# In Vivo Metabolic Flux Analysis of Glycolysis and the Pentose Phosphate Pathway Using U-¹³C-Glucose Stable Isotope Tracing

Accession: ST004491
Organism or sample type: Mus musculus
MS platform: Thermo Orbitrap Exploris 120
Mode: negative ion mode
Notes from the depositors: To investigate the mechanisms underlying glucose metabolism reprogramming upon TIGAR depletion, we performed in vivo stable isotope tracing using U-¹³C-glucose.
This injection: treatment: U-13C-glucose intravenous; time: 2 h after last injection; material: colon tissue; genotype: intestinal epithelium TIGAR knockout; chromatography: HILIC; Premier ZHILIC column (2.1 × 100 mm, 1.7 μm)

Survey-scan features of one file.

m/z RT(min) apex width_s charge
242.927 3.21 2.4e6 4 1
189.040 3.23 3.8e6 4 1
89.024 3.25 3.0e6 2 -
116.929 3.27 4.1e6 1 -
116.929 3.28 4.1e6 2 -
180.067 3.28 6.1e6 4 1
116.929 3.31 4.1e6 3 -
89.024 3.33 2.7e6 2 -
116.929 3.35 3.8e6 2 -
89.024 3.36 2.5e6 2 -
163.840 3.37 3.6e7 2 -
165.837 3.37 3.4e7 2 -
134.895 3.37 1.3e7 1 -
167.834 3.37 1.1e7 2 -
136.892 3.38 5.9e6 1 -
135.895 3.38 3.1e6 1 -
170.833 3.39 4.6e6 4 1
168.836 3.39 3.0e6 3 -
201.026 3.39 2.6e6 2 -
164.839 3.39 7.7e7 1 -
162.843 3.39 6.0e7 1 -
164.839 3.40 7.6e7 1 -
130.889 3.40 5.5e6 1 -
166.835 3.42 3.8e7 5 1
134.895 3.42 2.8e7 3 1
135.895 3.42 3.5e6 5 -
164.839 3.42 9.2e7 3 -
163.840 3.42 8.6e7 3 -
165.837 3.42 8.3e7 3 -
162.842 3.42 6.8e7 2 -
167.834 3.42 2.9e7 3 -
128.892 3.42 1.0e7 1 1
202.079 3.42 2.9e6 11 1
169.831 3.42 2.7e6 9 -
180.860 3.42 2.4e6 10 -
134.895 3.43 1.6e7 2 -
128.035 3.43 2.5e6 3 1
163.840 3.44 6.6e7 2 -
162.842 3.44 5.2e7 2 1
132.886 3.44 3.8e6 5 -
165.837 3.44 6.6e7 2 -
167.834 3.44 2.2e7 2 -
128.892 3.44 9.0e6 3 -
136.892 3.44 6.2e6 2 -
130.889 3.44 9.9e6 2 -
89.024 3.45 3.2e6 5 -
136.892 3.46 4.7e6 2 -
167.834 3.48 1.9e7 2 -
89.024 3.49 4.3e6 2 -
136.892 3.50 5.7e6 3 -
162.842 3.51 5.4e7 2 -
134.895 3.51 2.1e7 2 -
89.024 3.51 4.6e6 2 1
130.889 3.52 9.7e6 3 -
128.892 3.52 8.8e6 4 1
132.886 3.52 3.6e6 4 -
167.834 3.52 2.5e7 2 -
168.832 3.53 1.1e7 5 -
135.895 3.53 3.2e6 2 -
164.839 3.53 9.0e7 3 1
163.840 3.53 8.1e7 5 1
162.843 3.53 6.5e7 2 1
167.834 3.53 2.8e7 2 -
136.892 3.53 9.8e6 3 -
169.831 3.53 3.1e6 2 -
134.895 3.54 3.0e7 3 -
128.892 3.54 5.1e6 1 -
89.024 3.54 4.4e6 4 -
135.895 3.54 2.9e6 2 -
170.833 3.55 2.9e6 7 -
134.895 3.56 1.5e7 1 -
89.024 3.61 3.2e6 3 -
235.974 3.63 4.9e6 10 -
201.026 3.63 4.0e6 11 1
234.976 3.63 3.5e6 10 1
116.929 3.63 2.3e6 2 -
89.024 3.67 4.1e6 3 -
744.853 3.71 1.0e7 4 1
156.991 3.71 9.7e7 4 1
352.945 3.71 4.8e7 4 1
450.922 3.71 3.2e7 4 1
254.968 3.71 2.0e7 4 1
646.876 3.71 1.7e7 4 1
548.899 3.71 1.6e7 4 1
842.830 3.71 5.5e6 4 1
157.994 3.71 4.5e6 3 1
746.851 3.72 5.2e6 4 -
940.806 3.72 2.6e6 4 1
201.025 3.74 2.7e6 1 -
141.017 3.78 2.3e6 7 -
201.025 3.78 3.3e6 3 -
89.024 3.82 3.0e6 7 -
89.024 3.91 3.5e6 3 -
201.026 3.91 3.8e6 13 -
89.024 3.92 4.6e6 1 -
89.024 3.94 4.7e6 2 -
89.024 3.95 4.9e6 3 -
124.007 3.99 1.5e7 2 -
286.978 4.00 3.2e6 2 1
167.021 4.01 4.2e7 2 1
145.014 4.01 8.2e6 2 1
292.036 4.01 3.9e6 2 1
79.957 4.01 3.5e6 1 -
266.946 4.02 3.5e6 2 1
244.939 4.03 2.4e6 2 -
124.007 4.03 2.4e8 2 1
749.081 4.04 3.1e6 2 1
249.022 4.04 1.2e7 3 1
499.051 4.04 6.2e6 2 1
374.037 4.04 3.6e6 2 1
88.040 4.04 1.2e7 1 -
79.957 4.04 9.5e6 2 -
125.011 4.04 6.9e6 2 -
124.007 4.05 3.2e8 3 1
125.007 4.05 2.7e6 4 -
88.040 4.06 3.9e7 2 -
88.040 4.07 4.8e7 1 1
91.050 4.07 3.0e6 1 -
88.040 4.08 5.5e7 1 1
130.062 4.08 3.6e6 2 1
88.040 4.09 4.5e7 1 1
91.050 4.09 3.8e6 2 -
130.062 4.09 3.4e6 3 1
112.052 4.09 3.1e6 6 -
124.007 4.09 1.2e8 2 1
89.024 4.09 3.2e6 1 -
88.040 4.11 1.2e7 1 -
277.059 4.11 2.2e6 2 1
124.007 4.11 3.0e7 1 -
88.040 4.12 9.9e6 1 -
89.024 4.12 4.1e6 2 -
141.017 4.12 1.5e7 1 1
170.043 4.13 2.7e6 2 1
201.025 4.15 3.8e6 7 -
283.029 4.15 2.6e6 8 -
141.017 4.15 3.4e8 2 1
305.023 4.15 2.1e8 5 1
387.026 4.15 1.9e8 5 -
551.032 4.15 1.4e8 5 -
469.029 4.15 1.3e8 5 1
202.079 4.15 8.8e6 4 1
224.023 4.15 7.4e6 5 1
203.087 4.16 4.7e6 4 -
79.449 4.16 3.9e6 2 -
797.041 4.16 3.2e7 5 1
879.044 4.16 1.7e7 5 1
141.017 4.17 3.2e8 4 -
223.020 4.17 1.1e8 5 -
633.035 4.17 1.0e8 5 1
715.038 4.17 8.3e7 5 1
388.029 4.17 2.0e7 5 1
961.047 4.17 1.1e7 5 1
70.338 4.17 5.1e6 4 -
1043.050 4.17 4.1e6 4 -
552.036 4.17 2.2e7 5 1
118.051 4.17 4.6e6 5 -
471.034 4.18 3.4e6 5 1
200.054 4.20 3.9e6 6 -
142.020 4.20 1.2e7 3 1
447.035 4.20 2.4e6 8 -
481.983 4.21 5.3e6 8 1
118.051 4.22 4.5e6 2 1
70.338 4.22 3.4e6 3 -
201.025 4.22 3.1e6 1 -
141.017 4.23 1.7e8 2 -
190.015 4.23 2.3e6 1 -
181.029 4.23 2.5e6 2 -
108.012 4.24 1.5e7 3 1
764.037 4.25 5.0e6 2 1
239.014 4.25 2.9e6 2 1
846.040 4.25 2.4e6 2 1
190.016 4.25 1.1e7 3 1
436.025 4.25 8.3e6 2 1
354.022 4.25 7.9e6 3 1
600.031 4.25 7.8e6 2 1
518.028 4.25 7.1e6 2 1
682.034 4.25 6.5e6 2 1
272.019 4.25 3.5e6 3 1
649.029 4.25 2.3e6 2 1
141.017 4.27 5.5e7 2 -
118.051 4.28 2.4e6 1 -
89.024 4.29 2.4e6 6 -
135.030 4.30 3.7e6 2 -
116.929 4.34 2.4e6 2 -
141.017 4.36 1.1e7 6 -
135.030 4.36 8.1e6 4 1
89.024 4.36 2.8e6 2 -
259.013 4.37 2.3e6 5 -
89.024 4.37 2.6e6 1 -
89.024 4.38 2.5e6 8 -
116.929 4.40 5.3e6 2 -
321.083 4.40 2.4e6 3 1
194.906 4.41 2.3e6 4 -
116.929 4.41 5.4e6 4 -
201.026 4.43 4.4e6 17 -
234.976 4.43 3.6e6 16 1
135.030 4.45 5.8e6 2 -
115.004 4.46 8.5e6 2 -
71.014 4.48 6.5e6 1 -
74.025 4.49 5.1e6 3 1
71.014 4.49 9.8e6 1 -
87.009 4.49 8.3e6 2 -
177.029 4.49 3.6e6 2 1
115.004 4.50 8.7e7 2 1
181.045 4.50 3.8e6 1 -
175.025 4.51 4.2e8 3 1
245.043 4.51 2.0e7 2 1
71.014 4.51 1.4e7 3 -
87.009 4.51 1.2e7 2 1
373.039 4.51 3.4e6 2 1
113.024 4.51 2.8e6 4 1
178.035 4.51 2.7e6 3 -
181.045 4.51 3.7e6 3 -
202.079 4.51 2.8e6 3 1
127.051 4.51 3.7e6 1 -
176.028 4.52 2.0e7 2 -
115.004 4.53 7.7e7 2 -
145.062 4.54 2.3e7 4 1
127.051 4.54 4.8e6 3 1
314.116 4.55 2.6e6 3 -
135.030 4.55 2.4e6 2 -
313.113 4.55 7.1e6 3 -
116.929 4.59 2.2e6 3 -
141.017 4.60 2.7e6 5 1
325.114 4.60 2.7e6 3 1
165.040 4.61 2.7e6 1 1
89.024 4.62 3.0e6 3 1
135.030 4.63 5.1e6 3 -
165.040 4.63 3.6e6 1 1
242.080 4.64 1.2e8 3 1
316.117 4.64 4.2e7 3 1
573.219 4.64 6.5e6 3 1
830.322 4.64 4.0e6 3 1
131.046 4.64 2.8e6 2 -
165.040 4.65 3.8e6 4 -
131.046 4.65 3.3e6 4 -
89.024 4.65 3.0e6 2 -
104.035 4.65 6.5e6 1 1
145.062 4.65 2.7e6 2 -
135.030 4.65 3.9e6 2 1
361.138 4.66 4.3e6 2 1
104.035 4.66 8.8e6 1 1
74.025 4.67 2.9e6 1 1
231.060 4.67 4.6e6 2 1
104.035 4.69 8.8e6 2 -
87.009 4.71 2.7e6 2 1
116.929 4.74 4.3e6 2 -
129.019 4.74 1.0e7 1 -
165.040 4.74 2.9e6 2 -
308.099 4.75 3.2e7 2 -
309.102 4.75 1.3e7 2 -
104.035 4.75 1.1e7 2 1
311.109 4.75 9.3e6 2 -
310.105 4.75 8.4e6 2 -
99.009 4.75 5.7e6 3 -
74.025 4.75 3.8e6 2 1
312.112 4.75 3.6e6 2 -
314.119 4.75 2.9e6 2 1
124.007 4.75 2.8e6 3 -
313.116 4.75 2.3e6 2 -
119.035 4.75 2.2e6 2 -
87.009 4.75 3.0e7 3 1
89.024 4.75 3.6e6 5 -
290.088 4.75 3.2e6 2 1
179.056 4.76 4.7e8 3 1
239.077 4.76 5.7e7 3 1
161.046 4.76 5.0e7 3 1
215.033 4.76 1.2e7 4 -
101.024 4.76 4.9e6 2 -
117.019 4.76 4.8e6 3 -
217.030 4.76 4.6e6 3 -
177.041 4.76 4.0e6 2 1
202.079 4.76 3.7e6 3 1
111.009 4.76 3.6e6 2 -
295.995 4.76 3.5e6 4 1
131.046 4.76 2.5e6 3 -
141.018 4.76 2.4e6 8 1
359.119 4.76 2.4e6 1 1
85.029 4.77 4.7e6 4 1
71.014 4.77 3.4e6 2 1
159.030 4.77 3.3e6 2 -
83.014 4.77 3.3e6 4 -
125.024 4.77 2.6e6 3 -
203.087 4.77 2.2e6 3 -
101.024 4.77 5.3e6 2 -
99.009 4.77 5.3e6 3 1
147.030 4.78 2.4e7 4 1
214.049 4.78 2.0e7 2 1
129.019 4.78 1.4e7 3 1
165.040 4.78 2.5e6 2 -
191.020 4.78 5.7e6 4 1
116.929 4.78 5.3e6 4 -
71.014 4.78 3.1e6 1 1
111.009 4.79 3.6e6 1 1
201.026 4.79 5.0e6 27 1
116.929 4.82 3.1e6 1 -
239.077 4.88 3.2e6 2 1
116.929 4.90 4.7e6 2 -
235.974 4.93 5.6e6 47 -
116.929 4.93 4.8e6 4 -
572.080 4.96 5.6e6 3 1
201.026 5.00 4.4e6 12 -
116.929 5.00 5.0e6 2 -
194.906 5.02 3.7e6 9 -
116.929 5.04 4.4e6 1 -
214.049 5.06 9.7e7 2 1
701.078 5.06 9.4e6 2 1
215.052 5.06 5.6e6 2 1
313.974 5.06 5.9e6 2 1
140.012 5.06 2.6e6 2 -
451.086 5.06 2.5e6 2 1
521.999 5.07 2.4e6 3 1
116.929 5.09 4.8e6 1 -
324.094 5.09 2.5e6 2 1
116.929 5.10 6.0e6 6 -
194.906 5.10 4.3e6 7 -
235.974 5.14 6.0e6 12 -
234.976 5.15 3.9e6 39 -
362.994 5.20 2.6e6 4 1
325.991 5.20 3.9e6 4 1
664.117 5.21 7.6e6 3 1
361.996 5.21 2.3e6 4 -
306.077 5.21 1.6e8 3 1
272.089 5.21 8.2e6 3 1
406.002 5.21 6.3e6 4 1
288.066 5.21 4.0e6 3 1
254.078 5.21 2.6e6 3 1
309.087 5.22 3.8e6 3 1
267.072 5.22 5.3e6 4 1
653.140 5.23 1.5e7 2 1
191.020 5.23 3.8e6 4 1
346.056 5.24 4.4e7 3 1
318.077 5.24 6.9e6 3 1
445.981 5.24 6.0e6 3 1
693.119 5.24 4.2e6 2 1
194.906 5.25 2.2e6 2 -
194.906 5.26 2.7e6 2 -
403.556 5.28 3.0e6 3 2
78.959 5.29 1.0e7 1 -
540.054 5.30 1.9e7 3 1
662.102 5.30 9.7e6 3 1
110.985 5.30 6.2e6 1 -
78.959 5.30 2.2e7 1 -
774.094 5.30 3.7e6 2 1
196.895 5.31 1.7e7 2 -
128.035 5.31 1.2e7 1 1
110.985 5.31 1.0e7 1 1
210.911 5.31 6.3e6 4 1
178.884 5.31 5.3e6 2 -
78.959 5.31 2.2e7 3 -
103.059 5.31 2.4e6 1 -
78.959 5.32 2.1e7 1 -
191.020 5.32 7.7e6 2 -
149.056 5.32 3.8e6 1 1
264.934 5.32 3.1e6 2 -
146.046 5.32 1.6e8 2 1
128.035 5.33 3.9e7 2 -
102.056 5.33 2.7e7 2 -
129.039 5.33 7.1e6 2 1
103.059 5.33 5.4e6 1 -
100.934 5.33 3.3e6 2 -
130.042 5.33 2.9e6 2 -
350.017 5.33 2.2e6 2 1
349.019 5.33 2.2e6 2 1
183.971 5.33 4.7e6 2 1
88.040 5.33 2.4e6 1 -
580.122 5.33 2.3e6 3 1
273.038 5.34 7.1e8 2 1
111.009 5.34 3.2e6 2 -
547.083 5.34 6.2e7 2 1
191.020 5.34 1.1e7 4 1
202.079 5.34 5.7e6 3 1
372.963 5.35 6.4e7 2 1
88.040 5.35 5.1e6 1 -
370.969 5.35 3.5e6 2 -
203.087 5.35 2.7e6 3 -
133.034 5.35 3.4e6 2 -
115.004 5.36 2.2e6 2 -
132.030 5.37 2.4e7 2 -
88.040 5.37 6.1e6 2 -
248.969 5.37 3.5e6 5 -
132.030 5.38 2.1e7 1 -
261.073 5.38 2.8e6 2 1
132.030 5.40 1.3e7 2 -
116.929 5.42 3.4e6 3 -
224.023 5.42 5.6e6 2 1
124.007 5.42 3.7e6 2 1
323.029 5.44 1.4e7 3 1
422.954 5.44 3.1e6 2 1
116.929 5.45 3.7e6 2 -
259.013 5.46 6.0e6 2 1
174.041 5.48 2.4e7 2 1
273.966 5.48 3.0e6 2 1
130.051 5.48 2.7e6 2 1
114.020 5.48 2.6e6 2 1
88.040 5.48 2.3e6 2 -
116.929 5.49 4.6e6 3 -
235.974 5.51 5.4e6 8 -
116.929 5.52 4.9e6 2 -
194.906 5.52 4.8e6 11 -
